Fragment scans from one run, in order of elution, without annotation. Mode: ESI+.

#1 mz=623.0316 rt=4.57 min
```
623.0320=9831
558.0160=3121
541.0054=1098
540.0038=9999
477.9846=3968
475.9901=2209
455.9833=1979
415.9658=1491
413.9716=1391
393.9623=2165
```

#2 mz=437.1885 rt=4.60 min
```
437.1889=4108
416.1876=473
415.1845=2157
399.1734=399
398.1768=2046
397.1736=9999
375.1900=339
```

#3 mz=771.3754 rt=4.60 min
```
416.1886=604
415.1852=2314
399.1748=749
398.1774=2632
397.1738=9999
```

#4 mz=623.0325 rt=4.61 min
```
623.0313=9999
558.0164=2912
541.0068=1059
540.0036=9417
477.9860=3873
475.9904=2098
455.9821=1819
415.9670=1315
413.9709=1036
393.9643=1969
```

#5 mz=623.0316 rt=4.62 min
```
623.0320=9950
558.0152=3321
540.0039=9999
477.9853=3804
475.9897=2077
455.9835=1818
415.9655=1523
413.9708=1304
393.9637=2186
331.9429=1268
```

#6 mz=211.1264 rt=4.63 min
```
211.1256=9999
194.0992=1234
183.1279=4087
154.0511=9716
153.0426=1173
138.1038=4956
114.0629=3620
98.0296=6869
86.0640=2164
70.0306=6103
```

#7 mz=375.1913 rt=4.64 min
```
375.1907=9359
359.1906=2995
358.1875=9999
344.1676=2101
343.1635=7319
319.1253=1112
302.1215=799
211.0611=1809
195.0649=663
179.0324=1058
```

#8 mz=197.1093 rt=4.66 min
```
197.1091=4738
169.1115=3881
154.0501=9999
153.0430=2590
141.1141=1783
124.0844=3996
100.0449=1299
98.0302=6655
72.0471=1393
70.0309=5688
```

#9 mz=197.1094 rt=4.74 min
```
197.1083=3930
169.1119=2678
154.0508=9999
141.1139=2081
124.0853=5244
119.0227=1843
105.0040=5258
98.0306=7240
91.0230=2013
70.0301=3547
```

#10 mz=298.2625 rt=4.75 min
```
283.0180=404
253.2567=1283
252.2535=9999
109.0732=579
95.0550=1266
83.0531=509
81.0376=425
69.0349=388
```

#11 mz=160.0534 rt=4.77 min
```
160.0532=2885
143.0486=3449
142.0421=975
132.0536=1766
131.0440=929
130.0390=9999
117.0290=3000
115.0265=3557
92.9893=2087
82.9469=1020
```

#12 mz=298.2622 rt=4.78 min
```
283.0162=1215
266.9854=984
253.2575=1391
252.2538=9999
225.0246=554
130.9743=450
109.0725=928
95.0556=735
81.0367=498
67.0190=406
```

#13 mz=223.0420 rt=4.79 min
```
210.9910=2359
208.9932=8153
207.0137=8388
191.9784=1728
190.9805=9999
150.9991=2827
148.9884=1846
130.9754=2639
112.9626=1705
98.9447=1565
```

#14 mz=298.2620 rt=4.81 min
```
283.0183=2450
281.0366=680
266.9860=2240
265.0068=856
253.2567=1473
252.2536=9999
225.0275=1118
109.0718=640
95.0547=1028
83.0533=591
```

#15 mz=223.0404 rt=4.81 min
```
208.9952=9999
207.0152=8027
190.9819=8832
181.0548=1816
169.0117=2040
154.0426=1704
148.9902=4079
130.9763=8027
98.9476=1637
73.0122=1793
```

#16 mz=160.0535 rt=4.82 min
```
160.0529=2685
143.0482=865
142.0415=592
132.0561=1539
130.0393=9999
117.0304=528
115.0269=1221
111.9989=1094
105.0162=515
92.9897=1666
```

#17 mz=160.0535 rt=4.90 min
```
160.0524=3532
158.0370=992
143.0485=1993
132.0545=3383
130.0398=9999
117.0286=1728
115.0256=2490
111.9995=1952
92.9889=1654
82.9489=910
```

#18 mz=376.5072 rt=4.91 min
```
374.3193=738
257.2249=577
256.2214=1482
255.2179=9999
223.0299=1465
166.9983=762
148.9887=1850
130.9763=2549
129.0746=542
113.0312=875
```

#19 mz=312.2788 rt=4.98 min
```
310.1197=574
267.2767=2279
266.2713=9999
222.9870=607
205.0148=582
130.9760=1016
109.0722=959
95.0553=1811
84.0476=541
81.0374=910
```

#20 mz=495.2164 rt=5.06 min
```
495.2152=9999
478.2106=566
440.1543=734
439.1513=1941
373.1733=510
212.0652=399
211.0625=1161
154.9921=385
106.0093=505
105.0035=4807
```

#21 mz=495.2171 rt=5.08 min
```
495.2157=9999
478.2105=471
440.1534=479
439.1496=1633
374.1842=351
373.1752=540
211.0607=1644
195.0629=271
106.0073=791
105.0044=8432
```

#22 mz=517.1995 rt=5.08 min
```
517.1984=9999
515.3701=482
515.2961=123
167.0004=104
147.0564=121
140.0443=188
```

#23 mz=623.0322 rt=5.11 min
```
623.0317=9586
558.0141=3384
540.0040=9999
477.9860=3781
475.9901=2352
455.9838=2018
415.9660=1519
413.9710=1530
393.9638=2408
331.9443=1376
```

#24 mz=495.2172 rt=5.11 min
```
495.2167=9999
478.2135=701
440.1546=619
439.1506=1360
374.1838=343
373.1729=415
211.0617=1930
154.9918=421
106.0093=433
105.0042=6967
```

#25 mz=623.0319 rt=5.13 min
```
623.0326=9104
558.0158=3302
540.0045=9999
477.9851=4260
475.9904=2381
455.9833=1940
415.9677=1479
413.9706=1559
393.9639=2588
331.9442=1497
```

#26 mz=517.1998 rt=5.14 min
```
517.1985=9999
515.3629=488
515.2807=371
461.1355=325
184.0509=274
140.0436=284
130.9793=279
129.0738=209
```

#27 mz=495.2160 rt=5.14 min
```
495.2164=9999
493.3215=484
478.2149=820
440.1542=401
439.1530=1283
373.1707=490
327.2811=563
211.0603=1019
126.9935=364
105.0045=7660
```

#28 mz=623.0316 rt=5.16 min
```
623.0319=9397
558.0145=3271
540.0037=9999
477.9859=4137
475.9901=2347
455.9829=2147
415.9659=1506
413.9704=1524
393.9634=2440
331.9437=1413
```

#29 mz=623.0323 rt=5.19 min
```
623.0322=9999
558.0150=3494
540.0042=9881
477.9859=3857
475.9900=2323
455.9825=2253
415.9662=1344
413.9702=1451
393.9634=2332
331.9431=1434
```

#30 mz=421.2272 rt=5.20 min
```
421.2267=9999
419.1791=4509
322.1396=1094
321.1327=8090
285.0956=1271
221.0380=2961
148.9878=3864
146.9574=4650
130.9776=2344
112.9634=752
```

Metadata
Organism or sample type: Staphylococcus sp.
MS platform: impact HD
Extract: SPE HLB, 100% MeOH elution
Setting: human skin isolate
Material: culture extract of skin isolate
Medium: TSB
Title: Human Skin Microbiome Isolates
